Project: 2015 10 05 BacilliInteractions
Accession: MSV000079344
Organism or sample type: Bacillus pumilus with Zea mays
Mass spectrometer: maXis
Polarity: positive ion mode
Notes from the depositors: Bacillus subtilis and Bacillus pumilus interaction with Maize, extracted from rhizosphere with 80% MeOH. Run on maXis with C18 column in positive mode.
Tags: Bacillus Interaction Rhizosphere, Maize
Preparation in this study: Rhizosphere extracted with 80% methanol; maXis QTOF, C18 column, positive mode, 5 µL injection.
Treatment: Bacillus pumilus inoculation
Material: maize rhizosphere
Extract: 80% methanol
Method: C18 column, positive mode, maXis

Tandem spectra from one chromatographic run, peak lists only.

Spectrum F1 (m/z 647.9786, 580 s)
[102.068,630] [115.075,276] [117.090,327] [124.081,420] [133.089,167] [146.095,597] [149.080,184] [157.122,999] [168.107,244] [175.135,206] [177.112,206] [188.105,186] [190.123,287] [193.111,351] [207.785,179] [233.176,278] [295.189,198] [353.224,243] [371.239,423] [380.246,185] [409.268,266] [429.279,338] [447.291,170] [487.329,230] [554.366,217] [563.370,213] [583.391,193] [621.421,273]

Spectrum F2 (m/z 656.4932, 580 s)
[102.066,500] [115.075,204] [117.091,342] [124.082,599] [133.087,208] [146.094,827] [157.123,999] [168.107,356] [175.132,378] [177.119,356] [186.117,217] [190.118,221] [193.110,208] [199.094,227] [215.162,247] [233.177,288] [273.204,222] [371.237,235] [389.246,234] [429.286,414] [438.285,247] [447.291,335] [467.803,235] [496.325,257] [525.353,244] [525.850,278] [545.374,204] [563.374,211]

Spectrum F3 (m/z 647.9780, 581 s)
[99.080,139] [102.067,313] [115.073,174] [117.091,176] [124.081,379] [133.085,200] [146.096,384] [157.122,999] [168.106,669] [186.124,181] [190.120,236] [216.166,151] [233.176,207] [293.694,193] [295.187,151] [313.196,181] [371.235,152] [389.257,140] [429.283,131] [447.295,289] [467.810,140] [487.325,164] [496.344,143] [554.365,154] [563.380,142] [583.382,131] [583.891,150] [621.422,175]

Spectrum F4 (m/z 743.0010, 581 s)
[102.067,588] [115.073,200] [117.092,383] [124.080,999] [133.086,240] [146.094,629] [164.096,229] [168.107,454] [175.132,344] [177.111,344] [183.107,227] [190.121,439] [193.112,309] [212.131,363] [233.173,206] [371.241,199] [380.246,397] [389.250,236] [438.288,337] [447.292,202] [467.306,285] [496.326,274] [505.334,286] [563.374,311] [583.394,211] [621.415,312] [679.454,349] [737.501,306]

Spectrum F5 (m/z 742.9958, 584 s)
[102.067,708] [115.075,327] [117.090,779] [124.080,849] [133.086,607] [146.094,877] [166.091,322] [168.106,999] [175.132,746] [177.112,379] [186.123,349] [190.121,806] [193.111,423] [207.787,330] [233.176,596] [380.245,326] [389.249,354] [409.759,358] [438.285,319] [447.290,492] [467.308,331] [496.328,587] [496.828,389] [505.330,446] [554.371,350] [563.371,448] [679.453,504] [737.500,534]

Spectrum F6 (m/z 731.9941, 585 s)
[89.060,281] [102.068,786] [109.073,245] [117.090,698] [124.080,999] [146.093,803] [149.087,258] [168.106,720] [175.133,272] [183.106,367] [186.122,316] [190.120,576] [193.110,303] [212.132,432] [380.747,361] [389.245,244] [409.262,260] [438.279,359] [447.290,323] [467.307,229] [496.325,233] [505.328,359] [525.349,265] [554.364,222] [563.373,338] [583.388,220] [621.417,373] [679.457,522]

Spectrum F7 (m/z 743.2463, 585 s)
[102.068,623] [115.079,461] [117.091,893] [124.080,999] [146.095,877] [149.084,548] [168.106,911] [175.130,561] [177.111,718] [186.122,472] [190.120,708] [193.111,662] [232.130,417] [254.139,549] [380.242,423] [389.250,510] [409.266,651] [447.289,693] [467.304,597] [505.333,543] [525.350,441] [525.842,441] [554.371,486] [563.375,688] [583.890,492] [621.413,476] [679.454,519] [737.500,574]

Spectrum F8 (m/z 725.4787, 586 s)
[89.059,247] [102.067,630] [115.075,261] [117.090,493] [124.080,758] [133.085,243] [146.093,999] [164.091,314] [168.106,718] [175.133,266] [177.112,547] [183.106,236] [188.100,243] [190.120,378] [193.109,250] [212.130,290] [389.247,325] [409.264,379] [409.765,242] [437.272,261] [438.283,286] [447.293,348] [496.325,286] [505.328,296] [563.368,390] [621.412,449] [622.421,286] [679.454,446]

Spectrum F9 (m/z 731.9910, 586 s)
[102.067,761] [109.075,247] [117.091,600] [124.081,819] [133.085,379] [146.093,999] [157.102,231] [164.094,245] [168.107,528] [175.132,354] [177.113,344] [186.122,385] [190.119,641] [197.785,293] [212.133,274] [233.172,241] [313.196,246] [389.246,442] [409.266,287] [438.285,502] [438.783,264] [447.286,462] [467.305,326] [496.328,461] [563.371,241] [621.417,545] [622.418,292] [679.451,444]

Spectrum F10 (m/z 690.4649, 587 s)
[102.066,204] [117.091,169] [124.080,254] [146.094,194] [157.122,176] [164.094,94] [168.105,126] [175.114,107] [177.113,165] [188.104,97] [190.118,197] [193.113,130] [202.093,110] [207.791,137] [233.168,104] [313.194,103] [371.236,93] [380.246,105] [409.766,97] [447.292,134] [496.330,158] [496.827,94] [505.331,134] [583.899,125] [621.418,175] [622.429,116] [679.454,204] [690.463,999]

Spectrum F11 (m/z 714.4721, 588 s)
[102.067,499] [117.091,736] [124.079,760] [133.086,516] [146.093,999] [168.107,855] [175.134,360] [177.112,394] [186.123,286] [188.104,273] [190.120,559] [193.111,339] [215.146,254] [233.173,297] [244.163,259] [371.237,257] [380.247,566] [380.744,283] [389.247,384] [409.266,392] [438.789,369] [447.287,519] [467.301,334] [505.329,476] [525.353,362] [563.371,500] [621.419,377] [679.453,449]

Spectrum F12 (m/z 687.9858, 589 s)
[89.059,239] [102.068,558] [115.074,404] [117.090,531] [124.080,989] [133.085,361] [146.093,999] [149.083,271] [157.122,560] [164.093,242] [168.105,268] [177.112,548] [186.119,299] [190.118,292] [207.784,254] [215.160,259] [233.170,251] [254.094,240] [371.236,321] [380.243,249] [409.264,332] [448.293,245] [505.329,391] [554.367,278] [621.410,429] [679.448,532] [680.466,251] [685.957,232]

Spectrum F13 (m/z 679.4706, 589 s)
[102.067,999] [115.075,346] [117.091,605] [124.080,565] [133.086,260] [146.094,780] [157.121,801] [168.105,733] [175.134,392] [177.111,365] [190.120,318] [231.125,256] [233.173,244] [331.202,297] [353.226,260] [371.236,284] [380.240,420] [389.246,265] [429.279,334] [438.282,304] [438.784,263] [447.289,739] [467.300,309] [487.315,268] [505.330,311] [554.362,245] [612.400,353] [621.405,422]

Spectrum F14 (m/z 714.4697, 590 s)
[102.068,510] [117.090,702] [124.081,932] [133.085,265] [146.094,574] [157.102,217] [168.105,999] [175.131,428] [177.111,581] [186.122,363] [190.119,519] [193.110,380] [212.131,347] [215.143,379] [244.163,259] [331.204,235] [380.243,369] [389.247,420] [409.264,243] [438.279,222] [447.292,493] [496.329,225] [505.329,248] [563.371,367] [621.416,440] [622.419,232] [679.461,266] [680.452,218]

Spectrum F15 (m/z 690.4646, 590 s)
[80.053,35] [99.080,32] [102.067,75] [115.076,45] [117.091,41] [124.079,95] [133.085,54] [146.091,130] [157.121,73] [168.106,51] [175.134,26] [186.122,37] [193.112,44] [206.136,34] [210.116,49] [212.133,48] [215.160,32] [313.193,28] [351.229,29] [380.242,29] [389.252,48] [409.266,26] [447.291,32] [496.330,28] [505.328,29] [621.411,46] [679.447,39] [690.465,999]

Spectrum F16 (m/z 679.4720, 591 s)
[102.066,424] [115.074,364] [117.090,608] [124.080,924] [133.086,248] [146.094,384] [149.086,214] [157.121,999] [158.126,199] [168.105,276] [175.133,365] [177.114,304] [190.119,508] [193.111,351] [212.136,327] [215.162,231] [233.172,315] [255.158,202] [295.185,229] [353.227,208] [380.245,319] [389.248,273] [429.280,248] [447.286,232] [487.321,207] [554.366,296] [563.370,192] [612.408,225]

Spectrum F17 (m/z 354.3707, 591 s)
[87.047,117] [88.076,94] [92.996,107] [93.065,84] [105.075,106] [123.090,72] [124.086,87] [135.103,87] [148.089,78] [165.109,91] [172.097,75] [174.003,88] [182.156,69] [192.076,87] [200.077,74] [214.260,71] [230.139,130] [233.084,103] [241.086,74] [242.257,94] [272.107,72] [284.294,390] [285.293,176] [297.970,81] [303.968,84] [313.149,92] [326.815,75] [354.369,999]

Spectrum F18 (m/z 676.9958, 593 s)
[87.044,352] [102.067,938] [115.073,227] [117.089,334] [124.081,797] [133.086,489] [146.093,586] [153.104,232] [157.122,999] [164.089,256] [168.106,836] [175.134,285] [177.110,323] [183.106,241] [186.121,236] [190.119,748] [193.109,348] [212.133,308] [233.174,280] [273.184,230] [351.224,254] [389.243,266] [429.279,245] [487.318,290] [505.329,404] [525.348,257] [554.365,428] [612.416,259]

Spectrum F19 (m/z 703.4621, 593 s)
[102.067,670] [117.091,719] [124.081,763] [133.084,308] [144.076,310] [146.093,999] [157.106,268] [168.106,383] [175.135,311] [177.110,903] [186.125,457] [188.103,287] [190.120,716] [193.108,605] [212.132,402] [342.219,394] [351.223,278] [380.245,519] [409.263,530] [447.286,555] [467.304,285] [496.326,290] [505.329,387] [525.347,387] [563.375,439] [621.414,488] [679.456,507] [680.466,329]

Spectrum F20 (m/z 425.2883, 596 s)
[122.103,68] [124.117,84] [151.109,73] [152.118,72] [172.095,69] [184.970,65] [186.148,87] [188.887,83] [189.103,62] [193.110,84] [205.202,73] [211.079,62] [212.088,68] [225.100,77] [259.043,79] [259.095,59] [268.859,61] [279.004,61] [281.180,83] [281.964,80] [297.156,61] [305.182,59] [314.801,61] [355.106,73] [356.209,65] [409.056,75] [409.093,61] [425.288,999]

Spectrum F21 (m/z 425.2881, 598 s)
[87.046,108] [95.085,61] [101.062,78] [123.003,77] [137.131,60] [138.094,71] [147.122,73] [149.114,72] [150.133,78] [151.097,57] [172.096,90] [173.101,71] [182.104,89] [185.135,65] [186.116,63] [201.101,65] [212.073,61] [231.208,96] [257.194,87] [259.114,77] [266.176,60] [272.144,77] [315.181,70] [336.175,108] [352.231,89] [384.197,62] [423.203,71] [425.287,999]

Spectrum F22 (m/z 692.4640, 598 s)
[102.068,260] [117.091,435] [124.081,498] [133.085,336] [144.077,209] [146.095,473] [157.082,194] [157.104,209] [164.097,198] [166.088,238] [168.107,482] [177.114,360] [190.121,297] [221.141,216] [342.222,204] [351.223,297] [380.243,280] [389.251,374] [390.252,228] [438.293,390] [445.271,262] [447.293,475] [467.305,208] [505.334,379] [563.373,517] [621.419,221] [679.464,375] [690.471,999]

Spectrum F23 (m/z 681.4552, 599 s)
[102.067,843] [117.091,556] [124.078,850] [146.094,769] [149.086,381] [168.107,999] [175.134,406] [177.112,324] [186.122,459] [190.121,600] [193.112,494] [207.787,421] [212.136,452] [215.148,337] [313.200,443] [371.240,310] [380.244,595] [389.254,337] [409.264,668] [447.291,390] [467.306,391] [496.333,439] [505.335,512] [525.349,342] [563.375,599] [621.421,767] [678.443,324] [679.458,586]

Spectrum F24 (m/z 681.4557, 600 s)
[80.055,384] [102.068,802] [117.091,965] [124.083,809] [133.085,517] [146.095,926] [168.108,999] [175.135,402] [177.112,619] [190.119,480] [193.110,645] [212.130,389] [233.176,407] [342.221,416] [389.251,597] [409.263,631] [429.277,473] [438.282,775] [467.309,448] [496.329,585] [505.328,681] [525.850,398] [554.373,469] [583.397,482] [621.413,514] [641.426,409] [678.457,855] [679.460,695]

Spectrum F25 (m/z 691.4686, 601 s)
[102.068,691] [117.091,312] [124.082,999] [133.085,331] [146.095,987] [157.119,308] [166.089,612] [168.107,583] [177.114,554] [186.120,333] [193.113,385] [311.949,273] [313.201,420] [380.245,318] [389.258,449] [409.264,300] [438.291,293] [447.292,489] [467.299,364] [467.814,318] [503.313,283] [505.331,312] [516.344,275] [554.367,302] [563.380,516] [583.395,306] [583.890,450] [679.454,545]

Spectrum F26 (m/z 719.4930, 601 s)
[102.067,120] [115.076,102] [117.093,138] [124.082,157] [133.087,79] [146.095,297] [149.085,64] [157.123,80] [168.108,180] [175.134,93] [183.113,77] [186.124,92] [190.121,233] [193.113,91] [233.178,75] [291.214,62] [380.244,164] [396.923,62] [409.268,66] [409.771,63] [438.286,104] [467.309,70] [496.336,68] [496.835,78] [603.411,70] [621.415,130] [679.460,137] [719.492,999]

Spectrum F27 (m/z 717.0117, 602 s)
[102.068,357] [115.075,600] [117.091,630] [124.082,999] [133.086,577] [146.095,611] [157.123,622] [166.090,303] [168.108,616] [177.116,322] [186.126,746] [190.120,540] [193.113,299] [215.166,506] [233.175,348] [247.826,296] [313.203,274] [342.217,311] [409.267,374] [438.286,328] [447.295,360] [467.309,340] [496.331,340] [505.332,365] [525.349,379] [554.367,456] [621.420,496] [679.463,486]

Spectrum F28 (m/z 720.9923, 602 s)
[102.068,882] [117.092,286] [124.081,829] [133.084,350] [146.094,999] [149.083,514] [168.108,630] [177.113,330] [183.110,381] [186.119,336] [190.120,526] [197.781,290] [207.786,300] [233.175,323] [313.199,496] [380.246,317] [389.255,418] [409.265,528] [438.286,358] [467.309,476] [467.808,336] [496.330,300] [505.335,295] [525.348,355] [563.376,435] [621.420,460] [679.462,590] [720.999,517]

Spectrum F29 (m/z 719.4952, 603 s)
[99.083,74] [102.068,127] [117.093,114] [124.081,232] [146.096,107] [157.123,89] [164.095,63] [168.109,201] [175.132,58] [177.114,85] [190.122,92] [193.113,83] [255.159,75] [313.201,58] [351.221,55] [371.245,88] [380.249,85] [389.255,84] [409.268,105] [438.287,105] [447.295,67] [467.311,82] [496.330,78] [505.339,80] [563.378,123] [621.424,77] [679.469,97] [719.496,999]

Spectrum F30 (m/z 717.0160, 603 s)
[80.054,338] [87.046,385] [102.069,362] [117.092,490] [124.083,471] [131.089,387] [133.086,370] [144.079,374] [146.095,999] [157.125,582] [168.108,929] [175.134,669] [177.114,403] [190.122,703] [193.115,443] [233.175,469] [371.242,546] [409.273,613] [429.285,335] [438.296,464] [447.298,384] [467.314,474] [496.336,385] [554.373,614] [554.877,435] [563.377,611] [621.426,355] [679.466,476]

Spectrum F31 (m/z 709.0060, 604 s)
[80.055,363] [99.081,368] [102.069,629] [117.092,639] [124.082,713] [131.090,455] [146.097,999] [153.108,294] [157.123,579] [166.093,355] [168.109,859] [175.135,313] [190.124,441] [193.116,422] [199.124,331] [215.166,443] [371.239,400] [380.242,432] [389.252,664] [438.295,300] [447.294,355] [487.330,412] [496.337,429] [505.340,323] [525.347,355] [583.397,294] [621.429,299] [679.464,349]

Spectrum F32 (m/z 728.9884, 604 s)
[80.055,301] [102.068,649] [117.091,368] [124.082,702] [133.086,417] [146.095,999] [153.103,303] [164.096,353] [168.109,483] [175.136,429] [177.117,347] [186.126,498] [190.121,431] [215.144,312] [322.210,375] [351.224,386] [380.247,429] [389.256,464] [400.269,304] [409.271,488] [438.290,340] [447.296,557] [467.314,400] [496.336,386] [496.837,398] [505.342,516] [621.429,310] [679.464,915]

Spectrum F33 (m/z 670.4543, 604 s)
[102.070,698] [117.091,375] [124.082,999] [133.088,563] [146.096,938] [149.083,527] [168.108,817] [173.099,329] [177.115,412] [190.122,537] [193.114,743] [215.143,389] [233.176,579] [380.242,424] [389.256,392] [429.285,293] [438.291,491] [447.297,518] [448.294,311] [467.822,290] [505.335,751] [525.847,375] [554.870,290] [563.383,516] [612.419,331] [612.918,291] [621.424,347] [668.137,303]

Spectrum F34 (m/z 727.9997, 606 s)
[80.056,393] [102.069,538] [117.093,459] [124.084,395] [146.095,954] [157.104,651] [164.095,450] [168.109,999] [173.070,395] [175.134,621] [177.113,544] [190.122,615] [313.201,427] [351.230,557] [380.248,538] [409.268,615] [438.288,393] [447.297,941] [467.312,497] [496.333,397] [496.830,395] [505.341,418] [525.351,468] [554.383,559] [563.381,420] [583.897,596] [621.423,719] [679.464,527]

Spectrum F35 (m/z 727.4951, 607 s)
[117.094,355] [124.083,401] [133.087,663] [144.078,530] [146.097,999] [166.091,388] [168.107,453] [177.114,679] [183.109,331] [186.124,450] [188.104,488] [190.123,763] [193.113,710] [199.122,432] [331.214,373] [342.224,331] [380.249,616] [389.256,558] [409.270,607] [438.291,523] [447.297,502] [505.341,623] [506.343,339] [525.358,413] [563.381,815] [621.417,651] [679.462,506] [680.465,481]

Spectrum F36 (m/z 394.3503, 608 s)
[82.067,10] [87.043,8] [93.072,8] [105.083,7] [106.071,7] [118.078,8] [125.092,9] [130.094,8] [134.098,192] [134.133,9] [135.102,30] [165.163,8] [172.098,12] [173.205,7] [189.095,14] [232.157,9] [236.149,12] [250.156,11] [251.169,24] [252.172,13] [260.138,7] [282.227,9] [322.256,175] [322.305,11] [323.262,94] [324.266,10] [329.180,11] [394.350,999]

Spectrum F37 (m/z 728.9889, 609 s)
[102.070,389] [117.093,610] [124.082,856] [133.089,613] [146.098,654] [157.105,524] [168.110,999] [177.116,789] [186.122,654] [188.104,500] [190.123,411] [193.113,536] [219.122,378] [273.187,447] [371.241,447] [380.247,411] [389.257,508] [396.925,433] [409.267,549] [438.290,428] [438.792,395] [447.296,706] [487.326,425] [554.381,389] [561.361,480] [563.381,593] [621.418,397] [679.470,654]

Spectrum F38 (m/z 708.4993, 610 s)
[102.069,862] [117.093,565] [124.082,953] [133.087,279] [146.096,999] [157.103,292] [164.097,320] [168.110,875] [175.134,495] [177.117,436] [186.127,282] [190.122,898] [207.787,307] [215.144,302] [233.180,434] [371.243,411] [380.253,579] [389.253,472] [429.286,346] [438.290,380] [447.294,281] [467.309,375] [505.339,464] [525.360,325] [563.382,364] [621.424,518] [670.457,289] [679.465,558]

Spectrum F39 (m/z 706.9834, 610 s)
[102.070,414] [117.092,539] [124.082,864] [133.087,376] [142.087,239] [146.096,999] [157.124,433] [168.109,463] [186.127,398] [190.123,674] [193.112,459] [207.785,279] [233.179,345] [380.251,589] [389.251,402] [400.271,272] [409.271,252] [409.774,258] [438.291,356] [447.295,534] [467.316,289] [496.335,324] [505.339,506] [525.346,285] [563.383,344] [621.427,463] [622.429,330] [679.462,245]

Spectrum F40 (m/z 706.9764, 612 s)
[102.069,515] [117.092,521] [124.081,999] [133.087,421] [146.095,979] [157.106,439] [168.107,770] [177.113,484] [186.126,800] [190.123,604] [193.114,641] [198.115,425] [215.148,412] [221.144,441] [233.176,591] [244.163,482] [371.245,670] [380.249,761] [409.271,508] [447.294,484] [467.309,513] [496.331,473] [505.336,460] [525.859,491] [563.379,582] [621.427,584] [641.435,421] [679.469,999]

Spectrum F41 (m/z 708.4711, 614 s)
[102.067,449] [117.092,356] [124.081,999] [133.085,405] [146.095,632] [168.110,449] [175.135,337] [177.114,473] [186.127,578] [190.121,762] [193.114,517] [208.123,380] [371.243,306] [380.248,551] [390.257,320] [409.272,393] [409.772,455] [438.292,495] [447.295,541] [467.304,304] [487.323,413] [496.331,356] [505.336,497] [525.351,541] [563.378,356] [621.422,482] [679.460,604] [708.470,584]

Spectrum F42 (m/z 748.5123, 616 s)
[102.068,97] [115.079,113] [124.082,114] [144.081,71] [146.094,90] [157.123,131] [165.083,61] [168.107,142] [175.133,151] [186.106,64] [190.119,137] [193.112,67] [252.146,62] [351.234,60] [380.747,74] [389.257,66] [438.288,76] [447.288,66] [448.292,68] [467.297,75] [468.312,65] [496.825,68] [505.333,62] [612.409,78] [621.412,63] [737.500,138] [745.488,66] [748.510,999]

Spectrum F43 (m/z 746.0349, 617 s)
[102.066,470] [124.080,392] [144.077,317] [146.095,628] [149.088,307] [157.122,999] [168.106,310] [175.131,310] [177.118,324] [190.122,314] [197.789,366] [206.138,347] [207.786,536] [210.117,331] [215.165,352] [233.181,286] [313.199,283] [371.240,290] [389.255,295] [429.282,281] [438.285,418] [447.294,300] [487.319,310] [496.835,371] [525.353,364] [525.847,534] [563.378,267] [679.468,517]

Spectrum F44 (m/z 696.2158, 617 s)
[102.069,703] [117.091,663] [124.081,999] [146.095,675] [149.086,457] [164.092,433] [166.090,362] [168.107,348] [175.132,374] [177.117,682] [190.122,660] [212.139,431] [351.222,341] [371.240,353] [389.253,677] [409.768,398] [429.282,365] [438.287,608] [438.788,438] [447.293,450] [467.305,381] [496.330,393] [505.334,696] [524.340,341] [525.348,736] [554.372,336] [621.413,495] [679.455,535]

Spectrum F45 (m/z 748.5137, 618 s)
[102.069,192] [109.078,67] [115.080,70] [117.091,106] [124.081,160] [144.077,61] [146.097,110] [157.124,82] [159.099,64] [164.092,64] [168.105,102] [175.133,80] [177.117,79] [186.123,66] [190.120,62] [193.112,86] [209.110,62] [233.177,100] [429.283,67] [438.296,91] [449.298,62] [467.801,66] [525.351,71] [563.381,69] [679.456,68] [680.478,61] [738.493,64] [748.511,999]

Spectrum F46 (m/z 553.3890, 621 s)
[85.067,62] [89.061,55] [102.071,69] [111.015,43] [153.065,52] [158.060,48] [165.008,42] [168.010,40] [173.803,53] [196.175,45] [255.227,42] [263.200,108] [288.149,41] [305.112,45] [308.738,40] [312.172,85] [313.109,40] [313.182,999] [314.185,295] [315.176,63] [332.261,44] [416.431,40] [507.404,42] [550.587,54] [550.626,65] [551.366,53] [551.632,53] [553.389,608]

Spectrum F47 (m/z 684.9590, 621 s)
[102.069,390] [117.091,333] [124.083,300] [146.094,999] [173.096,320] [175.134,539] [177.114,258] [186.126,571] [190.122,297] [247.064,343] [380.245,364] [380.747,521] [389.251,354] [409.264,568] [414.243,330] [437.276,307] [437.779,261] [447.294,410] [503.312,351] [505.333,300] [516.332,297] [525.355,465] [563.375,534] [583.382,310] [679.465,343] [682.786,320] [683.124,439] [683.447,287]

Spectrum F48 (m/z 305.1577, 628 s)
[111.120,140] [112.050,109] [113.056,99] [126.089,135] [137.059,129] [137.077,178] [141.990,99] [149.022,105] [160.083,131] [162.069,91] [162.112,117] [165.097,93] [189.130,95] [193.096,93] [202.063,93] [206.011,85] [211.960,89] [217.027,87] [242.021,111] [243.089,109] [243.142,95] [244.128,89] [247.143,136] [264.136,97] [278.150,115] [288.248,89] [303.139,269] [305.157,999]

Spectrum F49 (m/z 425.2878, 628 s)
[87.048,93] [112.075,60] [145.108,63] [170.098,80] [172.099,98] [172.122,92] [179.148,56] [180.100,72] [198.073,68] [203.178,75] [207.039,64] [207.074,58] [207.174,61] [208.122,59] [208.165,60] [216.977,56] [219.173,58] [254.098,82] [255.103,60] [293.098,71] [308.133,68] [319.058,71] [333.036,65] [341.794,58] [359.148,61] [397.042,59] [423.263,91] [425.286,999]

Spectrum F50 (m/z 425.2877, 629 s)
[87.045,147] [108.054,107] [123.113,80] [134.114,101] [135.886,82] [138.071,102] [145.063,72] [163.047,83] [163.146,74] [166.100,80] [172.098,141] [174.998,86] [185.024,75] [189.026,94] [195.060,85] [203.048,69] [212.090,104] [223.063,115] [229.099,82] [239.030,70] [254.104,150] [275.131,88] [287.091,69] [307.080,82] [350.858,83] [353.167,74] [355.194,126] [425.289,999]

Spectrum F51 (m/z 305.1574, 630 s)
[55.039,76] [84.077,106] [133.930,77] [142.975,81] [149.072,77] [151.084,74] [156.974,91] [161.083,84] [183.109,101] [206.091,74] [207.082,72] [212.235,99] [215.895,67] [219.173,81] [220.098,82] [223.869,76] [229.108,94] [236.883,76] [244.076,67] [245.167,91] [247.057,69] [265.142,87] [266.082,77] [289.122,71] [292.210,69] [303.144,219] [303.185,91] [305.155,999]
